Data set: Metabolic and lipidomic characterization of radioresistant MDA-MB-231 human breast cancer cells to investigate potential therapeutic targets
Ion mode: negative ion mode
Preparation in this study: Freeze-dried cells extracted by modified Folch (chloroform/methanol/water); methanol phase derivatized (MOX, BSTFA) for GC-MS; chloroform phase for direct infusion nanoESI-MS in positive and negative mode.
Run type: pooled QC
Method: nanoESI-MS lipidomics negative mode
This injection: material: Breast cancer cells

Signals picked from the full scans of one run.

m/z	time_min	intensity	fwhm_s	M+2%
866.4	0.22	2.0e3	2	-
1031.2	0.22	1.9e3	2	-
524.0	0.22	1.7e3	2	-
656.1	0.22	1.7e3	6	-
637.7	0.22	1.6e3	1	-
648.0	0.22	1.6e3	6	-
1056.7	0.22	1.5e3	1	-
666.3	0.22	1.5e3	2	-
507.1	0.22	2.3e3	7	-
871.6	0.22	2.0e3	1	-
1095.1	0.22	1.5e3	1	-
657.0	0.22	1.5e3	1	-
1097.5	0.22	1.3e3	1	-
708.4	0.22	1.1e3	1	-
630.9	0.23	2.8e3	5	-
632.3	0.23	2.7e3	3	-
804.5	0.23	2.5e3	9	-
1059.7	0.23	2.3e3	3	-
1029.8	0.23	2.1e3	4	-
1036.5	0.23	2.0e3	10	-
554.4	0.23	1.9e3	6	-
875.6	0.23	1.7e3	2	-
654.2	0.23	1.7e3	2	-
723.7	0.23	1.5e3	1	-
650.2	0.23	1.5e3	1	-
1076.7	0.23	1.4e3	1	-
812.4	0.23	2.7e3	5	-
533.6	0.23	2.4e3	2	-
629.9	0.23	2.2e3	4	-
764.5	0.23	2.1e3	6	-
648.2	0.23	1.8e3	3	-
622.7	0.23	1.6e3	2	-
732.5	0.23	1.2e3	1	-
766.5	0.23	2.8e3	6	-
642.0	0.23	2.7e3	9	-
634.4	0.23	2.5e3	17	-
838.5	0.23	2.2e3	4	-
733.6	0.23	1.8e3	1	-
523.0	0.23	1.6e3	1	-
1088.7	0.23	1.5e3	1	-
1093.5	0.23	1.5e3	2	-
820.5	0.23	2.4e3	8	-
722.7	0.23	2.2e3	2	-
1037.3	0.23	1.9e3	2	-
1061.6	0.23	1.7e3	1	-
1053.0	0.23	1.5e3	1	-
1029.1	0.23	1.4e3	1	-
870.5	0.23	1.4e3	1	-
636.3	0.23	1.2e3	2	-
833.5	0.24	2.8e3	10	-
533.1	0.24	2.6e3	10	-
782.5	0.24	2.0e3	1	-
764.4	0.24	2.0e3	6	-
601.5	0.24	1.9e3	2	-
1087.1	0.24	1.9e3	1	-
649.2	0.24	1.6e3	4	-
1091.8	0.24	1.6e3	5	-
548.5	0.24	1.4e3	1	-
541.2	0.24	1.4e3	1	-
772.6	0.24	1.4e3	2	-
1031.9	0.24	1.1e3	1	-
744.5	0.24	2.2e3	6	-
624.2	0.24	2.2e3	7	-
844.7	0.24	1.9e3	1	-
1036.8	0.24	1.7e3	3	-
659.9	0.24	1.5e3	1	-
867.5	0.24	1.4e3	1	-
1010.7	0.24	1.3e3	1	-
626.1	0.24	2.6e3	7	-
778.6	0.24	2.6e3	2	-
757.3	0.24	2.5e3	3	-
791.4	0.24	2.4e3	6	-
835.0	0.24	2.1e3	2	-
1038.3	0.24	2.1e3	2	-
638.0	0.24	2.0e3	6	-
1054.3	0.24	1.7e3	3	-
575.2	0.24	1.7e3	2	-
765.4	0.24	1.6e3	2	-
522.2	0.24	1.6e3	3	-
1010.8	0.24	1.6e3	2	-
816.0	0.24	1.5e3	2	-
841.5	0.24	1.4e3	2	-
891.9	0.24	1.2e3	2	-
766.5	0.24	2.6e3	6	-
777.5	0.24	2.5e3	5	-
837.0	0.24	2.0e3	3	-
647.1	0.24	1.9e3	1	-
637.4	0.24	1.7e3	1	-
620.8	0.24	1.6e3	3	-
654.2	0.24	1.6e3	1	-
733.3	0.24	1.5e3	1	-
604.4	0.24	1.4e3	2	-
998.5	0.24	1.3e3	2	-
1095.3	0.24	1.3e3	1	-
863.1	0.24	1.3e3	1	-
1084.5	0.24	1.1e3	1	-
774.5	0.24	2.5e3	3	-
792.4	0.24	2.5e3	8	-
643.1	0.24	2.1e3	3	-
601.2	0.24	1.9e3	1	-
